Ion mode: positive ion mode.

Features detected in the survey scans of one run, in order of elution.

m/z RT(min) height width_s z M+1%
621.624 16.57 7.2e1 9 - -
666.674 16.57 6.9e1 3 - -
547.490 16.57 4.9e1 4 - -
102.083 16.57 3.2e1 3 - -
607.597 16.57 7.9e1 6 - -
443.334 16.57 3.9e1 6 - -
544.476 16.58 4.5e1 4 - -
103.958 16.58 3.0e1 22 - -
634.861 16.58 2.4e1 4 - -
565.543 16.61 7.1e1 4 - -
627.633 16.62 3.5e1 6 - -
551.535 16.62 8.6e1 5 - -
591.565 16.62 7.9e1 4 - -
645.633 16.62 4.4e1 5 - -
599.519 16.62 3.3e1 7 - -
553.540 16.63 7.7e1 5 - -
563.541 16.64 6.7e1 6 - -
698.657 16.64 5.8e1 6 - -
532.500 16.64 5.2e1 6 - -
631.588 16.65 5.6e1 5 - -
533.478 16.65 4.5e1 7 - -
583.595 16.66 7.9e1 8 - -
688.680 16.66 6.2e1 4 - -
702.679 16.67 4.6e1 4 - -
642.578 16.68 6.1e1 4 - -
355.276 16.68 3.1e1 6 - -
539.521 16.68 6.5e1 6 - -
587.523 16.68 5.2e1 11 - -
687.661 16.68 3.4e1 5 - -
681.680 16.68 2.8e1 4 - -
607.596 16.69 8.5e1 4 - -
508.489 16.69 7.7e1 5 - -
496.484 16.69 6.8e1 3 - -
488.391 16.69 2.2e1 5 - -
526.541 16.70 8.1e1 4 - -
664.673 16.71 8.9e1 6 - -
553.555 16.71 7.2e1 4 - -
535.481 16.71 5.1e1 4 - -
703.685 16.71 3.6e1 4 - -
102.085 16.71 3.4e1 7 - -
763.586 16.71 2.1e1 4 - -
498.909 16.72 6.1e1 3 - -
733.711 16.72 2.3e1 5 - -
642.598 16.73 6.8e1 5 - -
670.611 16.73 5.1e1 3 - -
146.985 16.73 4.9e1 6 - -
184.990 16.73 3.6e1 5 - -
603.548 16.74 6.9e1 2 - -
523.505 16.74 5.6e1 5 - -
504.425 16.74 2.1e1 4 - -
633.612 16.75 6.6e1 4 - -
543.508 16.75 3.4e1 6 - -
658.644 16.76 8.6e1 6 - -
566.906 16.76 5.4e1 6 - -
637.633 16.78 7.5e1 8 - -
561.519 16.78 5.9e1 4 - -
601.539 16.78 4.5e1 4 - -
742.720 16.78 2.9e1 5 - -
338.335 16.78 2.0e1 3 - -
304.968 16.78 1.9e1 6 - -
535.492 16.79 6.0e1 5 - -
533.478 16.79 4.5e1 6 - -
520.489 16.79 6.6e1 5 - -
718.683 16.79 3.8e1 2 - -
629.581 16.80 4.4e1 5 - -
667.689 16.80 3.6e1 5 - -
720.739 16.80 3.4e1 3 - -
738.692 16.80 2.2e1 4 - -
565.550 16.81 8.4e1 3 - -
543.120 16.82 8.0e1 3 - -
623.625 16.82 7.6e1 7 - -
498.501 16.82 6.0e1 4 - -
719.734 16.82 2.2e1 5 - -
642.587 16.83 5.9e1 7 - -
589.534 16.83 5.6e1 5 - -
443.334 16.84 5.0e1 6 - -
491.440 16.84 2.4e1 3 - -
640.611 16.84 6.9e1 4 - -
526.561 16.84 6.9e1 4 - -
583.593 16.84 6.7e1 5 - -
415.295 16.84 3.3e1 4 - -
146.981 16.85 3.8e1 4 - -
371.305 16.85 2.6e1 4 - -
495.489 16.85 2.3e1 4 - -
111.021 16.86 2.7e1 4 - -
450.371 16.87 1.7e1 5 - -
605.570 16.88 8.4e1 6 - -
619.587 16.88 6.7e1 4 - -
601.543 16.88 5.7e1 5 - -
643.571 16.90 4.2e1 3 - -
514.502 16.90 3.4e1 3 - -
478.432 16.90 3.1e1 3 - -
567.562 16.90 8.6e1 4 - -
546.499 16.90 7.2e1 11 - -
523.496 16.90 6.3e1 4 - -
520.463 16.91 5.9e1 3 - -
634.871 16.91 5.6e1 5 - -
469.931 16.91 4.7e1 5 - -
533.455 16.92 3.1e1 7 - -
621.590 16.93 8.1e1 5 - -
599.501 16.93 3.7e1 5 - -
401.934 16.93 3.0e1 8 - -
506.469 16.95 7.6e1 6 - -
539.535 16.95 6.9e1 4 - -
684.656 16.95 4.7e1 5 - -
527.506 16.95 4.1e1 5 - -
631.599 16.96 6.1e1 6 - -
533.474 16.96 5.0e1 3 - -
509.510 16.96 2.8e1 4 - -
656.593 16.97 5.7e1 3 - -
1042.803 16.98 1.7e1 3 - -
589.550 16.99 6.6e1 3 - -
146.982 16.99 4.7e1 3 - -
492.465 16.99 3.8e1 4 - -
698.660 17.00 8.3e1 7 - -
226.177 17.00 5.2e1 4 - -
732.756 17.00 3.1e1 3 - -
597.596 17.01 6.4e1 4 - -
583.454 17.01 2.5e1 3 - -
452.401 17.01 2.0e1 7 - -
498.910 17.02 7.9e1 10 - -
326.871 17.03 3.5e1 5 - -
481.433 17.03 2.0e1 6 - -
654.623 17.04 7.0e1 4 - -
689.668 17.04 6.7e1 5 - -
716.694 17.04 5.6e1 4 - -
556.567 17.05 6.8e1 12 - -
591.570 17.06 8.8e1 5 - -
642.602 17.06 8.6e1 4 - -
146.987 17.06 6.8e1 4 - -
487.363 17.06 6.7e1 5 - -
634.861 17.06 5.7e1 4 - -
585.610 17.06 4.1e1 5 - -
683.634 17.06 3.0e1 2 - -
537.518 17.07 7.7e1 8 - -
679.697 17.07 5.0e1 5 - -
480.441 17.07 4.6e1 6 - -
741.848 17.07 3.8e1 4 - -
702.682 17.08 8.5e1 6 - -
728.733 17.08 6.8e1 6 - -
668.607 17.08 6.4e1 8 - -
509.479 17.08 4.6e1 5 - -
702.873 17.09 7.6e1 5 - -
531.415 17.09 7.4e1 4 - -
704.708 17.09 6.9e1 3 - -
737.618 17.09 3.2e1 5 - -
399.308 17.10 7.3e1 7 - -
629.577 17.10 6.1e1 5 - -
508.484 17.11 8.5e1 8 - -
701.691 17.11 4.3e1 4 - -
525.524 17.11 5.9e1 11 - -
698.664 17.13 5.5e1 5 - -
671.632 17.14 6.4e1 4 - -
482.470 17.14 5.6e1 7 - -
760.732 17.14 3.0e1 5 - -
553.536 17.15 8.5e1 4 - -
129.990 17.15 4.7e1 9 - -
497.475 17.15 4.3e1 6 - -
645.614 17.16 7.5e1 8 - -
770.855 17.16 7.3e1 7 - -
626.611 17.17 8.7e1 4 - -
487.354 17.17 6.9e1 8 - -
527.548 17.17 5.4e1 4 - -
906.819 17.17 4.5e1 5 - -
505.448 17.18 3.1e1 5 - -
572.518 17.20 8.4e1 4 - -
561.518 17.20 8.3e1 9 - -
680.705 17.20 7.9e1 9 - -
605.559 17.20 7.6e1 3 - -
401.938 17.20 4.2e1 5 - -
802.813 17.21 5.2e1 4 - -
702.669 17.22 8.1e1 3 - -
406.340 17.23 5.8e1 5 - -
679.660 17.23 4.5e1 4 - -
656.602 17.23 8.0e1 9 - -
508.477 17.23 7.6e1 5 - -
726.681 17.23 4.9e1 5 - -
476.440 17.23 2.3e1 4 - -
146.984 17.24 5.9e1 12 - -
558.486 17.24 5.4e1 4 - -
741.877 17.24 4.5e1 8 - -
683.622 17.24 2.9e1 5 - -
102.090 17.24 2.8e1 5 - -
743.677 17.25 2.6e1 4 - -
718.740 17.26 6.8e1 4 - -
639.657 17.26 6.1e1 8 - -
103.958 17.26 2.3e1 3 - -
838.857 17.27 7.0e1 5 - -
736.819 17.27 3.1e1 4 - -
736.654 17.27 2.5e1 3 - -
556.569 17.29 8.6e1 6 - -
687.668 17.29 5.3e1 7 - -
659.595 17.29 5.2e1 7 - -
802.799 17.29 4.5e1 5 - -
1110.734 17.29 2.9e1 4 - -
565.527 17.30 7.4e1 5 - -
712.679 17.32 5.2e1 8 - -
679.680 17.32 5.2e1 5 - -
656.585 17.33 6.2e1 6 - -
727.677 17.33 3.0e1 7 - -
